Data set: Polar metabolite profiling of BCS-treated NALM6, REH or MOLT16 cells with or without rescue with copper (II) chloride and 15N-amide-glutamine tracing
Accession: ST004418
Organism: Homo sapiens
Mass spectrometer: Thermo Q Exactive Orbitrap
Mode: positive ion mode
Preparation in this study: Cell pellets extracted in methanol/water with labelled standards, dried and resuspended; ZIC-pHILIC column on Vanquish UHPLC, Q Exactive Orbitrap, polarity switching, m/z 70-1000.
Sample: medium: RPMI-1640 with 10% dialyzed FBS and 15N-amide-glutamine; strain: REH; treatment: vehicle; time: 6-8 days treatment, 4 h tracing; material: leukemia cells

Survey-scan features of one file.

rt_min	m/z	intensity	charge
7.24	180.113	1.0e5	-
7.27	116.075	4.7e5	-
7.29	259.092	3.0e5	-
7.29	214.032	2.9e5	-
7.29	120.061	1.4e5	-
7.29	177.066	1.2e5	-
7.29	267.097	1.1e5	-
7.29	102.091	9.3e4	-
7.29	272.087	8.3e4	-
7.29	447.135	8.2e4	-
7.31	99.079	9.0e5	-
7.31	271.092	5.9e5	1
7.31	75.076	4.5e5	-
7.31	121.081	3.2e5	-
7.31	328.076	2.6e5	-
7.31	391.134	1.5e5	-
7.31	350.058	1.4e5	-
7.31	313.065	1.3e5	-
7.31	190.084	1.1e5	-
7.31	301.102	9.9e4	-
7.31	242.113	9.1e4	-
7.31	151.087	7.5e4	-
7.34	245.076	9.6e5	1
7.34	289.102	7.5e5	-
7.34	297.068	5.4e5	-
7.34	325.063	3.5e5	-
7.34	109.040	3.4e5	-
7.34	371.053	3.1e5	-
7.34	227.066	2.9e5	-
7.34	187.108	2.7e5	-
7.34	286.102	2.5e5	-
7.34	298.052	2.3e5	-
7.34	329.097	2.3e5	-
7.34	417.113	2.2e5	-
7.34	377.118	2.2e5	-
7.34	434.128	2.1e5	-
7.34	367.003	2.0e5	-
7.34	241.154	1.8e5	-
7.34	409.084	1.6e5	-
7.34	165.066	1.6e5	-
7.34	261.144	1.5e5	-
7.34	421.144	1.4e5	-
7.34	128.144	1.4e5	-
7.34	336.091	1.3e5	-
7.34	304.101	1.2e5	-
7.34	373.123	1.1e5	-
7.34	228.098	1.1e5	-
7.34	313.102	1.1e5	-
7.34	256.081	1.1e5	-
7.34	403.079	1.1e5	-
7.34	248.112	1.1e5	-
7.34	255.061	1.0e5	-
7.34	521.097	1.0e5	-
7.34	166.061	1.0e5	-
7.34	316.112	9.9e4	-
7.34	296.086	9.9e4	-
7.34	272.123	9.4e4	-
7.34	504.071	9.1e4	-
7.34	455.090	8.8e4	-
7.34	188.092	8.0e4	-
7.34	590.100	7.8e4	-
7.36	387.102	9.5e5	1
7.36	306.081	9.2e5	1
7.36	282.082	8.7e5	-
7.36	217.082	8.6e5	-
7.36	284.076	7.1e5	1
7.36	433.108	6.9e5	1
7.36	202.071	6.9e5	-
7.36	305.097	6.1e5	-
7.36	358.123	5.4e5	-
7.36	538.005	5.0e5	1
7.36	452.075	5.0e5	1
7.36	124.063	4.5e5	-
7.36	344.107	4.4e5	-
7.36	454.054	4.3e5	-
7.36	415.097	4.3e5	-
7.36	213.087	3.8e5	-
7.36	149.071	3.8e5	-
7.36	258.060	3.4e5	-
7.36	195.077	3.1e5	-
7.36	525.147	3.0e5	-
7.36	347.107	3.0e5	-
7.36	361.123	2.8e5	-
7.36	228.050	2.8e5	-
7.36	399.102	2.8e5	-
7.36	308.096	2.7e5	-
7.36	317.096	2.6e5	-
7.36	243.097	2.6e5	-
7.36	199.072	2.6e5	-
7.36	318.080	2.4e5	-
7.36	121.040	2.3e5	-
7.36	425.139	2.3e5	-
7.36	315.081	2.3e5	-
7.36	385.086	2.2e5	-
7.36	772.062	2.1e5	-
7.36	438.123	2.1e5	-
7.36	415.080	2.0e5	-
7.36	278.099	2.0e5	-
7.36	143.045	2.0e5	-
7.36	211.071	1.8e5	-
7.36	319.112	1.8e5	-
7.36	423.048	1.7e5	-
7.36	186.040	1.7e5	-
7.36	274.079	1.6e5	-
7.36	241.082	1.6e5	-
7.36	391.097	1.6e5	-
7.36	311.107	1.5e5	-
7.36	554.105	1.4e5	-
7.36	279.058	1.4e5	-
7.36	468.124	1.3e5	-
7.36	297.107	1.3e5	-
7.36	328.062	1.3e5	-
7.36	386.118	1.2e5	-
7.36	431.093	1.2e5	-
7.36	258.072	1.2e5	-
7.36	357.091	1.2e5	-
7.36	269.076	1.1e5	-
7.36	376.134	1.1e5	-
7.36	299.085	1.1e5	-
7.36	335.107	1.0e5	-
7.36	311.086	1.0e5	-
7.36	168.085	1.0e5	-
7.36	345.091	9.9e4	-
7.36	317.046	9.8e4	-
7.36	231.061	9.8e4	-
7.36	317.085	9.7e4	-
7.36	151.050	8.5e4	-
7.36	540.093	8.2e4	-
7.36	227.103	8.1e4	-
7.36	209.077	7.9e4	-
7.36	163.050	7.5e4	-
7.39	155.045	5.6e5	-
7.39	319.064	5.2e5	-
7.39	272.076	3.5e5	-
7.39	289.054	2.1e5	-
7.39	137.035	1.7e5	-
7.39	145.099	1.7e5	-
7.39	217.118	1.6e5	-
7.39	302.097	1.3e5	-
7.39	427.097	1.1e5	-
7.39	181.061	1.1e5	-
7.39	375.101	9.6e4	-
7.39	135.056	9.6e4	-
7.39	199.145	9.1e4	-
7.39	160.024	7.8e4	-
7.39	118.050	7.6e4	-
7.41	87.092	9.4e5	-
7.41	128.118	6.9e5	-
7.41	137.082	6.3e5	-
7.41	153.114	5.8e5	-
7.41	117.068	3.7e5	-
7.41	130.098	2.9e5	-
7.41	146.081	2.7e5	-
7.41	192.125	1.5e5	-
7.41	157.097	1.4e5	-
7.44	112.087	9.2e5	-
7.44	119.082	6.5e5	-
7.46	149.082	6.2e5	-
7.46	110.071	4.4e5	-
7.46	97.064	2.3e5	-
7.46	320.077	2.0e5	-
7.46	111.079	1.3e5	-
7.46	96.056	1.3e5	-
7.46	286.054	9.9e4	-
7.46	365.090	8.0e4	-
7.46	152.035	7.7e4	-
7.49	261.107	4.2e5	-
7.49	147.044	3.2e5	-
7.49	344.057	1.8e5	-
7.49	155.034	1.6e5	-
7.49	143.034	1.6e5	-
7.49	291.081	1.5e5	-
7.49	173.045	1.5e5	-
7.49	189.124	1.2e5	-
7.49	372.139	1.2e5	-
7.49	420.318	1.1e5	-
7.49	309.064	9.1e4	-
7.49	174.998	7.8e4	-
7.51	130.068	8.1e5	-
7.51	220.082	7.5e5	-
7.51	187.072	7.0e5	-
7.51	123.044	6.4e5	-
7.51	212.103	6.3e5	-
7.51	116.074	5.5e5	-
7.51	127.076	5.1e5	-
7.51	227.055	4.5e5	-
7.51	384.152	4.3e5	-
7.51	184.061	3.6e5	-
7.51	156.074	3.5e5	-
7.51	197.045	3.1e5	-
7.51	119.049	2.6e5	-
7.51	786.159	2.1e5	-
7.51	209.045	2.1e5	-
7.51	289.072	2.0e5	-
7.51	379.106	1.6e5	-
7.51	141.018	1.5e5	-
7.51	228.062	1.5e5	-
7.51	113.023	1.4e5	-
7.51	194.103	1.4e5	-
7.51	149.045	1.3e5	-
7.51	383.053	1.3e5	-
7.51	183.029	1.1e5	-
7.51	274.091	1.0e5	-
7.51	204.070	1.0e5	-
7.51	329.004	9.1e4	-
7.51	135.102	8.9e4	-
7.51	264.107	8.2e4	-
7.53	284.069	9.1e5	-
7.53	321.128	8.6e5	-
7.53	454.177	8.5e5	-
7.53	308.133	7.1e5	1
7.53	151.098	6.4e5	-
7.53	206.102	6.4e5	-
7.53	111.092	6.0e5	-
7.53	444.149	5.9e5	1
7.53	138.103	4.1e5	-
7.53	191.106	3.2e5	-
7.53	165.114	2.7e5	-
7.53	132.066	2.6e5	-
7.53	113.108	1.6e5	-
7.53	173.082	1.5e5	-
7.53	381.044	1.5e5	-
7.53	279.070	1.4e5	-
7.53	167.129	1.3e5	-
7.53	155.129	1.2e5	-
7.53	409.116	1.0e5	-
7.53	164.093	8.4e4	-
7.56	113.035	1.8e5	-
7.56	144.113	1.1e5	-
7.56	116.104	7.7e4	-
7.58	73.076	2.2e5	-
7.61	367.048	3.0e5	-
7.61	457.303	1.8e5	-
7.61	188.075	8.2e4	-
7.61	290.240	7.8e4	-
7.63	162.090	7.8e4	-
7.66	292.102	8.9e5	1
7.66	153.066	4.7e5	-
7.66	124.093	3.8e5	-
7.66	390.119	3.6e5	-
7.66	161.082	3.5e5	-
7.66	383.137	3.0e5	-
7.66	377.087	1.9e5	-
7.66	232.129	1.9e5	-
7.66	428.092	1.9e5	-
7.66	76.039	1.8e5	-
7.66	333.128	1.4e5	-
7.66	348.091	1.2e5	-
7.66	286.061	1.1e5	-
7.66	234.077	1.1e5	-
7.66	147.092	1.0e5	-
7.66	680.474	9.9e4	-
7.66	170.118	8.0e4	-
7.68	153.114	8.1e5	-
7.68	220.094	7.5e5	-
7.68	124.051	4.2e5	-
7.68	97.076	3.8e5	-
7.68	87.055	3.1e5	-
7.68	150.076	2.9e5	-
7.68	102.066	2.2e5	-
7.68	144.077	1.9e5	-
7.68	135.081	1.7e5	-
7.68	302.086	1.7e5	-
7.68	124.073	1.6e5	-
7.68	154.990	1.4e5	-
7.68	109.076	1.3e5	-
7.68	102.091	8.4e4	-
7.71	201.051	6.4e5	-
7.71	261.060	2.0e5	-
7.71	176.140	1.0e5	-
7.71	77.091	9.0e4	-
7.71	102.128	8.2e4	-
7.73	156.077	4.0e5	-
7.73	121.064	1.1e5	-
7.76	99.092	1.3e5	-
7.76	90.091	1.1e5	-
7.76	138.076	1.0e5	-
7.76	103.050	9.0e4	-
7.78	99.055	8.5e5	-
7.78	124.082	8.3e5	-
7.78	225.072	5.2e5	-
7.78	112.051	3.3e5	-
7.78	209.077	1.8e5	-
7.78	96.068	1.4e5	-
7.78	124.102	1.3e5	-
7.78	256.175	7.5e4	-
7.81	125.082	4.4e5	-
7.81	124.096	1.4e5	-
7.85	284.069	9.8e5	-
7.85	149.082	9.0e5	-
7.85	304.065	8.3e5	1
7.85	151.098	7.8e5	-
7.85	201.087	6.8e5	-
7.85	122.072	6.3e5	-
7.85	119.082	5.3e5	-
7.85	126.066	4.8e5	-
7.85	221.113	4.7e5	-
7.85	155.093	4.7e5	-
7.85	154.098	4.3e5	-
7.85	142.098	4.3e5	-
7.85	138.066	4.2e5	-
7.85	136.087	4.2e5	-
7.85	161.092	4.0e5	-
7.85	160.133	4.0e5	-
7.85	128.082	3.2e5	-
7.85	318.079	3.1e5	-
7.85	139.098	3.0e5	-
7.85	165.077	2.9e5	-
7.85	170.093	2.9e5	-
7.85	309.064	2.9e5	-
7.85	169.109	2.8e5	-
7.85	152.082	2.8e5	-
7.85	215.103	2.7e5	-
7.85	183.088	2.7e5	-
7.85	181.109	2.7e5	-
7.85	150.103	2.6e5	-
7.85	190.109	2.4e5	-
7.85	127.087	2.2e5	-
7.85	142.061	2.2e5	-
7.85	123.067	2.1e5	-
7.85	242.066	2.0e5	-
7.85	286.054	2.0e5	-
7.85	158.093	2.0e5	-
7.85	126.055	1.9e5	-
7.85	200.103	1.9e5	-
7.85	168.113	1.8e5	-
7.85	141.077	1.8e5	-
7.85	139.087	1.8e5	-
7.85	193.109	1.7e5	-
7.85	192.125	1.6e5	-
7.85	220.119	1.6e5	-
7.85	154.061	1.6e5	-
7.85	195.088	1.6e5	-
7.85	176.093	1.5e5	-
7.85	175.098	1.5e5	-
7.85	438.059	1.4e5	-
7.85	219.135	1.4e5	-
7.85	164.082	1.4e5	-
7.85	233.113	1.3e5	-
7.85	164.093	1.3e5	-
7.85	134.071	1.2e5	-
7.85	151.087	1.2e5	-
7.85	120.056	1.2e5	-
7.85	171.088	1.1e5	-
7.85	168.069	9.7e4	-
7.85	179.082	9.5e4	-
7.85	146.093	9.2e4	-
7.85	98.068	9.1e4	-
7.85	114.103	8.6e4	-
7.85	127.062	8.5e4	-
7.85	189.114	7.7e4	-
7.88	153.077	9.9e5	-
7.88	123.079	9.8e5	-
7.88	85.040	9.6e5	-
7.88	167.093	6.9e5	-
7.88	82.053	1.8e5	-
7.88	96.056	1.8e5	-
7.88	101.035	1.2e5	-
7.88	144.029	1.2e5	-
7.88	194.085	1.2e5	-
7.88	299.086	1.1e5	-
7.88	71.060	1.1e5	-
7.88	379.085	8.5e4	-
7.88	553.125	8.2e4	-
7.88	231.061	7.6e4	-
7.90	89.035	3.2e5	-
7.90	209.049	1.1e5	-
7.95	307.065	8.8e5	1
7.95	147.029	8.2e5	-
7.95	173.092	7.2e5	-
7.95	359.107	6.9e5	-
7.95	236.076	5.2e5	-
7.95	144.066	5.0e5	-
7.95	162.040	4.6e5	-
7.95	347.107	4.3e5	-
7.95	426.123	2.4e5	-
7.95	746.603	1.7e5	-
7.95	385.127	1.6e5	-
7.95	329.047	1.4e5	-
7.95	568.085	1.3e5	-
7.95	408.112	1.1e5	-
7.95	228.050	1.1e5	-
7.95	160.024	1.1e5	-
7.95	197.056	1.0e5	-
7.95	339.080	9.7e4	-
7.95	167.034	8.2e4	-
7.98	111.067	3.6e5	-
7.98	115.050	1.7e5	-
8.00	196.120	8.5e5	-
8.00	178.109	7.9e5	-
8.00	202.109	4.5e5	-
8.00	197.104	3.8e5	-
8.00	112.040	3.0e5	-
8.00	195.136	2.5e5	-
8.00	84.056	1.7e5	-
8.00	389.119	9.3e4	-
8.03	296.071	1.0e5	-
8.03	376.133	9.6e4	-
8.03	360.111	9.2e4	-
8.05	219.097	8.4e5	-
